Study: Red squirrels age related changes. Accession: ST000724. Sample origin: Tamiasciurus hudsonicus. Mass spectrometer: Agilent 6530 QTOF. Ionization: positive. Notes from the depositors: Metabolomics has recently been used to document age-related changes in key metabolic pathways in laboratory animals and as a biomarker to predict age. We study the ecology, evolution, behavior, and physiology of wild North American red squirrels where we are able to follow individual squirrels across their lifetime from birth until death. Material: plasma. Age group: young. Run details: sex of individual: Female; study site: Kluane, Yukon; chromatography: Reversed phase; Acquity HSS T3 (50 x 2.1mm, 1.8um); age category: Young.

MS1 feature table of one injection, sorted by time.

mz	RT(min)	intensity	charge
509.311	14.04	5.4e3	2
492.284	14.05	1.1e4	2
503.276	14.05	7.9e3	2
500.799	14.05	5.2e3	2
277.142	14.05	4.1e3	-
348.503	14.05	3.3e3	3
249.111	14.06	1.5e4	1
223.131	14.06	4.7e3	-
191.106	14.06	3.7e3	-
209.118	14.07	5.0e3	-
253.142	14.08	7.6e3	1
587.335	14.08	3.9e3	2
567.328	14.08	3.5e3	2
213.149	14.09	3.7e3	-
235.130	14.10	3.1e3	1
337.237	14.11	4.4e3	1
711.285	14.11	3.6e3	1
302.231	14.11	3.4e3	-
517.242	14.12	1.3e4	1
283.206	14.13	1.2e4	1
459.239	14.13	1.1e4	1
441.229	14.13	7.5e3	1
612.347	14.16	8.4e3	-
430.224	14.21	1.3e4	-
622.346	14.21	1.1e4	2
612.351	14.21	7.8e3	1
427.884	14.21	7.5e3	-
630.330	14.21	5.5e3	-
662.317	14.21	4.2e3	-
664.323	14.21	3.4e3	-
428.902	14.21	3.3e3	-
428.232	14.22	1.4e4	3
628.382	14.22	7.4e3	2
450.546	14.22	3.7e3	3
429.889	14.23	1.9e4	-
619.868	14.23	5.3e3	2
632.362	14.23	3.6e3	-
494.270	14.24	7.5e3	2
430.558	14.24	5.2e3	-
491.793	14.25	6.8e3	2
422.564	14.25	4.4e3	3
472.289	14.25	4.0e3	2
589.341	14.29	4.6e3	2
383.170	14.30	1.8e4	1
149.132	14.30	5.6e3	-
167.142	14.30	3.8e3	-
378.214	14.30	3.4e3	-
536.281	14.31	1.8e4	2
533.802	14.31	1.6e4	2
525.287	14.31	5.8e3	2
531.321	14.31	3.4e3	2
415.214	14.31	3.2e3	3
522.812	14.31	3.2e3	2
514.298	14.31	7.5e3	2
293.144	14.31	3.8e3	-
531.326	14.31	3.7e3	2
241.142	14.32	1.3e4	1
155.107	14.34	5.7e3	-
187.133	14.34	4.8e3	-
223.131	14.34	4.4e3	-
209.117	14.35	1.0e4	1
249.110	14.35	9.7e3	-
237.111	14.35	8.2e3	-
197.117	14.35	3.1e3	-
252.157	14.36	7.3e3	-
230.175	14.36	5.1e3	-
212.165	14.36	4.9e3	-
367.137	14.36	4.5e3	-
713.300	14.36	8.1e3	1
479.264	14.36	5.8e3	1
303.232	14.36	3.5e3	1
231.142	14.37	1.6e4	1
634.857	14.39	4.7e3	-
445.233	14.41	8.4e3	-
686.338	14.41	3.6e3	1
650.394	14.42	9.7e3	1
465.223	14.42	4.8e3	3
461.878	14.42	3.8e3	-
634.865	14.42	3.5e3	2
644.359	14.43	1.3e4	2
441.256	14.43	6.2e3	3
652.343	14.43	6.0e3	-
181.087	14.44	1.0e4	1
641.881	14.44	6.9e3	2
437.575	14.44	4.6e3	3
684.330	14.44	4.1e3	2
463.885	14.44	3.8e3	3
462.222	14.44	3.2e3	-
444.898	14.45	1.9e4	-
442.558	14.45	1.1e4	-
163.112	14.45	1.1e4	1
650.896	14.46	6.0e3	-
97.969	14.46	6.4e3	-
437.239	14.47	6.6e3	-
516.283	14.51	5.0e3	2
513.806	14.51	4.5e3	2
494.296	14.51	3.2e3	-
261.113	14.51	5.8e3	-
430.228	14.51	3.4e3	3
700.381	14.51	3.2e3	-
